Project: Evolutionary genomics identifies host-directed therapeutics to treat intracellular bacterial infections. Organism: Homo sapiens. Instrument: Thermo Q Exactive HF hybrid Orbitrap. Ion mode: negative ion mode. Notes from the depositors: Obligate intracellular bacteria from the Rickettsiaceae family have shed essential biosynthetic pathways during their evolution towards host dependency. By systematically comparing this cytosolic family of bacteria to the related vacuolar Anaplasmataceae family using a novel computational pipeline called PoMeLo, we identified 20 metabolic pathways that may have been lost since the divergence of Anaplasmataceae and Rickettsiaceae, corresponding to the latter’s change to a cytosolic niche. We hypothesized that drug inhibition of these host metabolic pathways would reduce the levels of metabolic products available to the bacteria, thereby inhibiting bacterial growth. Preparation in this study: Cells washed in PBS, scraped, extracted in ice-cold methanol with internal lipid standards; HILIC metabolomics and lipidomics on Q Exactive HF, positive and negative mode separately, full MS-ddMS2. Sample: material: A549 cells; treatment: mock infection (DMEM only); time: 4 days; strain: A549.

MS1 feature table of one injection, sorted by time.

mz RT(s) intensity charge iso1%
873.575 115 4.4e5 - -
917.638 115 4.0e5 1 50
416.284 115 3.5e5 1 37
622.371 115 2.5e5 - -
801.985 116 1.3e6 1 25
543.342 116 2.0e5 - -
494.242 116 2.0e5 - -
781.996 116 2.0e5 - -
799.011 116 7.5e5 1 31
592.363 117 3.3e5 1 40
522.320 118 6.3e5 1 29
588.293 118 5.6e5 1 27
574.277 118 3.5e5 1 29
301.789 118 2.9e5 - -
504.310 118 2.4e5 - -
479.282 118 1.9e5 - -
283.243 119 4.1e5 1 29
267.233 119 2.4e5 - -
409.235 119 2.5e5 1 31
556.305 120 1.2e6 1 34
564.368 122 3.6e5 1 34
550.352 123 3.3e5 1 36
520.304 123 2.6e5 - -
536.336 123 9.9e5 1 31
354.301 125 3.0e5 1 27
466.294 125 2.7e5 1 25
373.260 125 2.0e5 1 21
387.275 125 4.9e5 1 25
552.368 126 9.1e5 1 31
566.383 126 1.1e6 1 37
634.373 127 2.4e5 1 37
530.287 127 1.9e5 - -
544.303 127 4.4e5 1 26
464.316 128 3.8e5 - -
461.291 129 2.6e5 - -
543.297 130 4.8e5 - -
387.275 130 5.1e5 1 31
373.260 130 2.1e5 1 22
550.352 130 1.8e5 1 33
529.281 131 2.6e5 - -
534.321 132 4.1e5 1 35
241.217 132 6.5e5 - -
371.220 133 1.8e5 - -
385.236 133 3.7e5 1 30
301.217 134 2.0e5 - -
428.338 134 2.9e5 - -
450.299 135 4.0e5 - -
532.305 135 3.7e5 1 37
592.363 135 2.7e5 1 34
523.324 136 2.4e5 1 29
437.291 136 5.7e5 1 36
423.276 136 3.2e5 1 23
413.247 137 2.3e5 1 27
556.305 137 2.3e5 1 31
582.378 138 1.8e5 1 43
568.363 138 1.8e5 1 33
632.394 138 1.8e5 - -
530.326 138 6.2e5 1 32
349.242 139 2.7e5 - -
564.368 140 2.0e5 1 29
494.362 141 2.6e5 1 34
480.346 142 2.3e5 1 23
291.233 142 5.6e5 1 22
450.299 143 5.6e5 1 28
562.352 146 3.0e5 1 34
301.217 148 1.9e5 1 30
618.378 148 1.8e5 - -
565.363 149 7.2e5 1 32
508.340 149 6.3e5 1 33
585.353 149 3.1e5 - -
650.366 150 4.5e5 1 41
664.382 150 4.1e5 1 44
434.258 150 2.7e5 1 33
558.334 150 2.4e5 1 27
732.369 150 1.8e5 - -
506.325 151 2.0e5 1 37
301.794 151 2.2e5 - -
301.790 152 2.3e5 - -
267.233 153 1.1e6 1 23
548.298 153 7.7e5 1 36
630.301 153 3.4e5 - -
565.288 153 3.5e5 1 34
562.313 154 1.5e6 1 35
538.269 154 2.8e5 - -
961.629 154 2.3e5 1 68
301.795 154 1.8e5 - -
463.289 154 1.2e6 1 28
644.317 154 4.3e5 1 37
983.610 154 2.0e5 1 86
558.321 154 1.4e6 1 27
413.291 154 2.3e5 - -
433.333 155 2.8e5 - -
423.279 158 4.3e5 - -
594.379 159 2.6e5 - -
418.300 159 2.1e5 1 30
608.394 159 3.7e5 1 35
327.291 160 4.0e5 1 24
527.343 161 2.5e5 1 37
545.354 161 5.1e5 1 34
439.307 162 3.1e5 - -
317.249 162 2.5e5 1 25
506.325 163 3.8e5 - -
306.252 164 6.9e5 - -
600.368 167 2.5e5 1 37
553.371 168 5.3e5 - -
365.246 168 3.4e5 - -
389.291 168 1.2e6 1 23
375.275 168 5.6e5 1 20
552.368 169 1.6e6 - -
492.346 169 2.5e5 1 44
549.368 169 2.1e5 - -
634.371 169 2.1e5 - -
381.337 169 5.3e5 - -
506.325 169 4.3e5 - -
297.153 169 2.2e5 - -
397.244 169 2.1e5 - -
337.236 170 1.5e6 1 23
587.508 170 7.6e5 1 51
511.473 170 6.5e5 1 36
323.220 170 4.3e5 - -
534.321 170 3.5e5 - -
615.459 170 2.9e5 - -
413.222 170 2.5e5 - -
695.313 170 6.0e5 1 48
405.223 170 4.6e5 - -
698.288 170 4.2e5 1 44
236.105 170 3.2e5 - -
358.151 170 3.2e5 - -
221.154 170 2.6e5 - -
309.280 170 2.5e5 - -
352.213 170 2.4e5 - -
344.135 170 2.2e5 - -
355.158 170 2.0e5 - -
463.328 171 8.5e5 1 29
419.239 171 8.0e5 - -
294.179 171 4.9e5 - -
449.312 171 4.3e5 - -
501.242 171 3.0e5 - -
301.238 171 2.5e5 - -
298.130 171 2.2e5 - -
533.455 171 1.9e5 - -
444.315 171 5.3e5 - -
578.347 171 5.0e5 - -
301.787 171 4.9e5 - -
390.226 171 3.2e5 - -
431.193 171 1.9e5 - -
387.252 171 1.2e6 1 34
637.525 171 7.9e5 1 40
373.236 171 6.3e5 - -
271.228 171 3.5e5 - -
928.090 171 2.8e5 - -
455.239 171 2.6e5 - -
353.200 171 2.2e5 - -
401.236 172 4.7e5 - -
491.360 172 4.3e5 - -
306.242 172 3.0e5 - -
442.281 172 2.2e5 - -
554.383 172 1.7e6 1 31
422.291 172 6.0e5 - -
301.793 172 4.5e5 - -
241.217 172 3.7e5 - -
490.300 172 3.2e5 - -
636.388 172 3.1e5 - -
551.384 172 2.7e5 - -
391.274 172 2.1e5 - -
628.321 173 5.0e5 - -
280.236 173 1.8e5 - -
532.302 173 9.0e5 1 23
463.289 173 6.2e5 - -
549.293 173 4.4e5 1 39
522.274 173 4.1e5 - -
929.639 173 3.3e5 - -
718.419 174 2.5e5 - -
655.422 174 2.2e5 - -
293.249 174 7.1e5 1 23
337.275 174 2.6e5 - -
427.322 175 7.7e5 1 35
466.331 177 1.5e6 1 28
470.331 177 2.2e5 - -
548.336 177 2.9e5 1 43
484.306 177 5.8e5 1 30
391.264 178 1.2e6 1 34
398.291 178 4.0e5 1 25
564.368 178 3.0e5 1 33
288.293 179 1.9e5 - -
469.266 180 1.8e5 - -
393.296 180 2.6e5 - -
293.249 180 1.5e6 1 26
368.247 180 2.8e5 - -
301.787 180 2.2e5 - -
490.331 181 4.8e5 - -
431.239 181 3.8e5 - -
585.487 181 2.9e5 - -
481.331 181 2.4e5 - -
439.238 181 2.4e5 - -
309.280 181 2.2e5 - -
221.154 181 2.0e5 - -
445.255 181 6.9e5 1 32
327.254 181 3.1e5 - -
292.192 181 1.8e5 - -
613.524 182 1.5e6 1 45
563.505 182 1.0e6 1 33
667.491 182 3.3e5 - -
366.226 182 3.0e5 - -
472.240 182 2.7e5 - -
651.522 182 2.0e5 - -
467.302 182 1.9e5 - -
349.236 182 6.4e5 1 21
377.237 182 5.5e5 - -
942.106 182 4.3e5 - -
369.301 182 2.4e5 - -
685.565 182 1.9e5 - -
408.335 182 1.8e5 - -
365.268 182 1.8e5 - -
394.263 182 1.6e6 - -
422.351 182 5.1e5 - -
301.795 182 4.4e5 - -
606.379 182 2.5e5 - -
527.258 182 2.2e5 - -
786.495 182 2.1e5 - -
391.304 182 2.0e5 - -
367.244 183 1.2e6 - -
560.336 183 4.3e5 - -
508.350 183 4.0e5 - -
403.307 183 2.2e5 - -
562.352 183 4.3e5 - -
337.236 183 1.8e5 - -
369.241 184 3.9e5 - -
453.322 184 2.7e5 - -
395.266 185 4.1e5 - -
550.283 185 1.5e6 1 37
378.276 185 1.1e6 - -
615.296 185 5.3e5 - -
675.391 185 3.2e5 - -
633.344 185 2.6e5 - -
620.394 185 2.6e5 - -
223.028 185 1.8e5 - -
242.176 186 1.3e6 - -
548.311 186 1.1e6 - -
297.153 186 3.6e5 - -
301.794 186 1.4e6 - -
989.671 186 1.4e6 1 68
295.228 186 3.0e5 - -
492.109 187 1.3e6 - -
797.581 187 1.2e6 1 80
494.106 187 1.1e6 - -
332.268 187 1.0e6 - -
441.322 187 1.1e6 - -
427.306 187 7.5e5 - -
650.357 187 5.4e5 - -
228.070 187 3.9e5 - -
549.315 187 3.5e5 - -
1035.600 187 3.1e5 - -
393.285 187 2.4e5 - -
549.337 187 6.4e5 - -
339.200 187 6.0e5 - -
270.252 187 4.9e5 - -
383.317 187 4.3e5 - -
449.349 187 3.4e5 - -
233.154 187 2.9e5 - -
629.311 188 7.1e5 - -
523.263 188 5.1e5 - -
550.283 188 1.7e6 - -
462.290 189 7.0e5 - -
956.122 190 4.9e5 - -
462.327 190 2.5e5 - -
448.310 190 2.1e5 - -
389.268 191 3.3e5 - -
309.271 191 2.9e5 - -
640.399 191 2.7e5 - -
471.271 191 1.8e5 - -
524.323 191 2.5e5 - -
578.349 191 2.1e5 - -
690.183 192 1.1e6 1 26
644.394 192 2.4e5 - -
590.384 192 2.1e5 - -
379.269 192 1.8e5 - -
512.287 192 2.2e5 - -
405.266 192 2.0e5 - -
634.297 192 9.7e5 1 29
544.386 192 2.0e5 - -
522.393 192 1.8e5 - -
467.320 193 1.2e6 1 36
301.788 193 2.0e5 - -
386.328 193 2.0e5 - -
580.363 194 4.7e5 1 38
451.310 194 9.3e5 1 32
478.330 194 6.1e5 1 31
639.541 194 3.1e5 1 42
622.410 195 3.7e5 - -
439.322 195 1.9e5 - -
446.331 195 1.5e6 1 24
610.410 195 4.5e5 1 35
636.426 195 3.7e5 1 51
604.364 195 2.1e5 - -
596.394 195 2.9e5 - -
306.252 195 2.3e5 - -
606.379 196 6.8e5 1 43
373.296 196 2.7e5 - -
970.137 196 4.3e5 - -
684.294 197 4.5e5 1 25
524.152 197 2.5e5 - -
666.253 198 3.2e5 - -
441.250 198 5.6e5 1 26
381.229 198 5.2e5 1 29
427.234 198 3.2e5 - -
297.280 198 2.5e5 - -
469.266 198 2.5e5 - -
467.338 199 5.5e5 1 43
453.322 199 3.8e5 - -
662.441 199 2.7e5 - -
443.294 199 2.7e5 - -
453.395 199 2.0e5 - -
345.280 199 5.0e5 1 25
383.296 200 1.3e6 1 26
901.548 200 6.0e5 1 45
355.322 200 5.3e5 1 23
399.311 200 2.7e5 - -
422.364 200 2.7e5 - -
267.233 200 1.8e5 - -
746.247 201 2.6e5 - -
900.509 201 2.3e5 - -
445.260 201 2.1e5 - -
369.301 201 3.6e5 1 29
734.291 201 3.0e5 - -
498.363 201 2.4e5 - -
559.347 201 2.1e5 - -
770.499 202 5.9e5 1 49
560.373 202 2.4e5 - -
763.457 202 3.0e5 1 50
534.357 203 1.5e6 1 34
381.337 203 5.8e5 1 33
674.497 203 2.7e5 - -
984.152 203 5.6e5 - -
415.283 203 4.3e5 - -
665.558 203 3.0e5 1 48
899.505 204 4.5e5 - -
416.285 204 2.0e5 - -
301.793 204 5.1e5 - -
786.494 204 2.5e5 - -
902.550 204 2.4e5 - -
594.415 204 6.5e5 1 41
429.337 204 5.9e5 1 25
590.240 204 5.1e5 - -
580.399 204 4.7e5 1 48
479.374 204 3.5e5 1 46
509.331 204 2.5e5 - -
562.352 205 5.4e5 1 35
423.385 205 4.8e5 1 33
280.236 205 2.1e5 - -
542.371 205 1.7e5 - -
935.551 205 2.9e5 1 50
778.561 206 4.1e5 1 49
764.545 206 2.8e5 1 62
701.254 206 2.0e5 - -
321.280 207 8.5e5 1 22
560.373 207 6.5e5 1 32
806.557 207 5.7e5 1 57
460.347 207 4.4e5 1 30
792.541 207 4.3e5 1 48
768.484 207 3.5e5 1 44
680.268 208 4.5e5 1 31
596.431 208 4.5e5 - -
582.415 208 3.3e5 1 40
443.338 208 1.9e5 - -
304.236 208 1.8e5 - -
463.344 208 5.3e5 - -
743.264 208 3.5e5 - -
403.307 208 1.0e6 1 31
313.078 208 5.1e5 - -
674.497 208 3.9e5 - -
365.306 208 2.8e5 - -
606.325 208 2.2e5 - -
465.325 208 2.2e5 - -
486.362 208 2.0e5 - -
393.277 209 9.0e5 - -
641.573 209 8.1e5 - -
528.391 209 6.1e5 1 45
453.314 209 2.6e5 - -
675.390 209 1.0e6 - -
433.255 209 6.6e5 - -
701.609 209 6.5e5 - -
236.105 209 5.9e5 - -
490.358 209 5.5e5 - -
310.202 209 5.3e5 - -
481.331 209 5.1e5 - -
717.249 209 4.7e5 - -
397.332 209 3.8e5 - -
501.372 209 3.8e5 - -
512.245 209 3.5e5 - -
507.376 209 3.3e5 - -
223.028 209 2.5e5 - -
468.315 210 1.7e6 1 31
447.271 210 1.4e6 1 21
351.252 210 1.3e6 1 34
359.295 210 1.3e6 1 23
589.518 210 1.2e6 1 48
325.184 210 1.1e6 - -
633.344 210 7.9e5 - -
901.546 210 7.7e5 1 60
